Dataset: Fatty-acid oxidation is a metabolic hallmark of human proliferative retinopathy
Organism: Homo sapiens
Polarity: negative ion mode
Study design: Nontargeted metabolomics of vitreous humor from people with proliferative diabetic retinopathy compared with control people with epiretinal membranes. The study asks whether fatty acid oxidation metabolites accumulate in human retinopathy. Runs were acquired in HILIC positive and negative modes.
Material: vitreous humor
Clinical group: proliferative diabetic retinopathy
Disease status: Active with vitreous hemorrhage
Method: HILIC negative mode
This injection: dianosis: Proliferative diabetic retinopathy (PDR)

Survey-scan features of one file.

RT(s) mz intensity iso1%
92 264.160 6.0e5 16
92 153.017 1.4e5 -
92 222.098 9.4e5 -
92 83.014 2.2e5 -
93 283.078 1.6e5 -
93 215.005 1.4e5 -
93 71.014 1.6e6 -
93 76.970 1.6e6 -
93 90.986 1.3e6 -
93 130.944 3.7e5 -
93 239.078 2.6e5 -
93 187.038 1.4e5 -
93 111.020 1.1e6 -
93 119.035 1.0e6 -
93 131.035 7.1e5 -
93 256.059 4.5e5 14
93 212.092 2.2e5 -
93 220.083 1.6e5 -
94 143.046 3.7e5 -
94 136.040 3.2e5 -
94 76.970 1.5e6 -
94 112.052 1.3e6 -
94 129.019 2.5e5 -
95 136.040 3.5e5 7
95 161.046 1.2e6 -
95 137.036 5.9e5 -
95 141.001 1.6e5 -
95 119.017 5.0e5 -
95 114.028 1.8e5 -
96 258.056 1.8e5 -
96 193.018 2.5e5 -
96 269.054 1.7e5 -
96 153.065 1.4e5 -
96 134.047 1.9e5 -
97 100.934 7.8e5 -
97 332.074 1.4e5 -
97 233.078 2.9e5 -
97 305.055 1.9e5 -
97 85.029 8.2e5 -
97 114.028 2.1e5 -
97 129.019 2.0e5 -
97 133.051 1.5e5 -
97 211.082 2.2e5 -
98 90.986 1.2e6 -
98 199.171 1.5e5 -
99 129.019 2.2e5 -
100 212.061 3.0e5 -
100 269.078 1.9e5 -
100 114.028 2.3e5 -
100 110.025 1.6e5 -
100 141.001 1.6e5 -
101 130.944 4.3e5 -
101 85.029 1.0e6 -
101 302.045 3.4e5 10
101 303.083 2.0e5 -
101 105.989 1.4e5 -
101 281.036 3.6e5 -
101 200.056 2.6e5 -
101 279.039 1.0e6 -
102 306.058 3.7e5 -
102 129.019 2.2e5 -
102 423.126 2.0e5 -
102 112.023 1.3e5 -
102 141.001 1.6e5 -
102 123.012 1.2e6 -
103 87.009 6.2e5 -
103 130.944 4.9e5 -
103 219.046 1.8e5 -
104 339.111 1.3e5 -
104 87.009 8.4e5 -
104 153.017 7.2e5 -
104 149.046 1.0e6 -
104 130.944 4.4e5 -
104 114.028 3.9e5 -
104 212.089 3.1e5 -
104 179.048 1.6e5 -
106 111.020 1.0e6 -
106 76.970 7.7e5 -
106 212.061 2.9e5 -
106 238.039 2.4e5 -
106 244.094 1.4e5 -
106 95.014 8.2e5 -
106 87.009 1.0e6 -
107 182.075 7.7e5 -
107 127.001 4.3e5 -
107 223.020 3.4e5 -
107 179.048 2.2e5 -
107 217.048 5.0e5 -
107 97.029 2.3e5 -
108 95.014 1.0e6 -
108 153.017 7.8e5 -
108 212.058 1.6e5 -
108 369.121 3.4e5 -
108 183.076 1.7e5 -
108 83.014 5.5e5 -
108 253.093 2.4e5 -
109 87.009 1.6e6 -
109 107.035 6.7e5 -
109 264.073 1.6e5 -
109 212.058 1.4e5 -
